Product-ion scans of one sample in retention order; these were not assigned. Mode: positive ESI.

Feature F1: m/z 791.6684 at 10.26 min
119.0019 10
180.9859 10
203.1252 10
310.1335 12
328.8166 11
357.1461 10
363.2176 31
399.2988 10
403.9357 9
406.8494 11
407.2464 10
407.3303 100
408.3324 24
409.3405 16
413.1633 10
417.2475 11
425.3394 42
426.3437 16

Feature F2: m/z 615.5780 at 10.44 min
105.0715 10
117.0928 11
124.0375 11
158.9664 13
166.0896 10
206.9051 12
210.0940 10
217.0601 10
218.9884 10
233.0333 11
253.9302 9
311.1988 9
317.2029 9
457.3084 11
470.9607 10
612.4986 16
613.3764 11
615.5753 100

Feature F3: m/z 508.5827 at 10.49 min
104.0129 12
107.9727 12
181.0828 13
198.8620 13
205.0512 11
255.0089 11
257.3059 13
270.3262 12
275.1124 10
282.0765 12
336.8137 11
338.1028 11
344.7841 12
355.6874 13
375.1448 11
469.3793 20
506.5300 12
508.5809 100

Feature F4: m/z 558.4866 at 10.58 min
90.9811 4
184.9899 4
203.1084 4
206.8936 4
211.0950 4
239.1661 4
247.0186 4
275.1216 4
289.7560 3
310.7501 4
351.6790 4
371.1964 4
383.0275 4
430.3052 4
470.6845 4
481.8549 4
506.7032 3
558.4847 100

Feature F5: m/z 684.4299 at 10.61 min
108.0880 16
117.0884 15
146.1214 15
163.0751 15
166.0996 16
175.0347 14
211.0919 18
216.9222 15
276.8716 14
311.1599 16
361.1202 17
418.8853 14
479.2400 15
551.2316 15
551.3903 17
558.4874 100
559.4896 39
608.3987 15

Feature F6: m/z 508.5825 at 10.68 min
101.1219 19
133.0871 14
143.9457 17
163.0013 15
184.0451 15
196.8646 20
200.8638 14
206.9855 16
226.9552 14
231.9747 14
237.1471 15
245.1075 14
271.0978 14
322.2469 16
343.1653 15
379.8602 15
426.2169 16
508.5805 100

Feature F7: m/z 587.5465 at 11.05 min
123.0432 22
130.1595 22
158.9640 27
161.0535 20
173.1021 20
176.0666 20
222.9125 18
302.9161 20
315.9899 20
337.0905 19
356.7673 18
422.8173 22
445.4166 21
447.2098 22
459.3285 28
584.8859 19
585.0426 22
587.5474 100

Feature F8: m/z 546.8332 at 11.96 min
90.9755 50
96.9206 59
105.0043 57
190.0282 47
198.8616 46
213.9232 47
217.0103 47
218.9229 100
232.0652 52
234.0350 48
256.8285 59
281.9056 51
301.0988 47
344.2188 51
381.0073 45
399.2117 60
429.2338 47
483.2961 62

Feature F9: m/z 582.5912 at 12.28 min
83.0378 18
97.1064 15
190.0251 15
232.0588 15
254.2435 26
267.1155 13
281.2934 20
282.2805 100
282.3192 18
283.2844 14
299.3119 20
300.3081 20
362.1180 13
499.1909 14
537.5287 24
538.5558 13
579.4959 24
580.5035 19

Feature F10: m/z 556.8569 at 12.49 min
107.9705 61
127.1428 59
147.0229 93
151.0184 72
156.8086 59
165.1152 65
198.9936 59
203.0860 63
216.9240 100
232.8961 60
239.1595 67
257.2356 72
262.9418 63
299.0847 67
309.1582 59
341.0329 70
371.1664 69
525.1111 78

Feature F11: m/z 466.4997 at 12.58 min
90.9757 12
125.0870 12
133.0833 12
147.0171 13
148.0142 12
150.0186 14
152.0094 12
163.0020 12
180.9918 12
181.0827 12
242.2465 12
243.2471 13
264.1327 12
270.2759 14
275.1882 12
276.2015 12
343.2369 12
466.5016 100

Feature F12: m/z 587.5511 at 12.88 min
82.9502 13
87.9879 12
147.0172 12
176.0704 14
190.0232 23
216.9238 19
218.9180 18
220.9614 13
270.9444 13
283.2650 20
315.0865 12
337.1167 23
370.9332 14
396.1920 13
423.2023 15
458.3176 15
459.3292 21
587.5480 100

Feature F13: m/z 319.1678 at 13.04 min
182.0685 9
193.1211 8
201.1024 7
212.1104 8
213.1154 73
214.0923 12
214.1214 18
237.1166 18
238.1079 16
261.1184 9
262.1090 14
265.1319 7
276.1354 8
278.1422 13
302.1317 8
302.2249 7
314.7689 9
319.1666 100

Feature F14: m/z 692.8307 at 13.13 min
90.9825 19
158.9651 14
216.9223 48
218.9162 32
221.1339 18
226.9512 100
227.9608 22
232.8974 20
243.9463 18
263.9529 17
285.3118 18
327.0618 19
352.8914 18
354.8983 32
362.9240 25
421.8993 14
606.3774 15
689.4756 15

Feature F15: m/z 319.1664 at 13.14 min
88.0733 12
107.0623 11
111.1053 11
124.0880 12
148.0862 13
212.1051 14
213.1150 61
235.9784 12
236.1030 15
237.1150 31
238.1042 21
239.0849 11
248.1222 11
263.1251 20
276.1257 20
278.1421 14
302.1684 15
319.1661 100

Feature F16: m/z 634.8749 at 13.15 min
90.9787 14
124.9353 10
126.9385 9
147.0527 11
158.9648 21
163.1486 12
206.8948 10
210.1080 10
216.9162 12
221.1465 10
226.9511 100
228.9614 10
249.9133 10
301.8989 11
362.9227 14
373.1783 10
500.9910 9
565.1207 13

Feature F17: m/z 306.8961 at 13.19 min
83.0706 13
91.0571 11
114.0585 13
125.0758 12
165.1144 24
190.0942 13
198.8675 12
207.1263 100
208.1287 23
209.1072 10
210.2612 9
233.1085 10
242.8709 12
247.0815 11
249.1374 40
258.8897 10
260.8893 22
305.1710 10

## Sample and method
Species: Porites
MS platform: maXis
Study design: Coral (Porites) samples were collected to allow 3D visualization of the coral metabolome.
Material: coral tissue
Data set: 3D Coral Metabolomics
Repository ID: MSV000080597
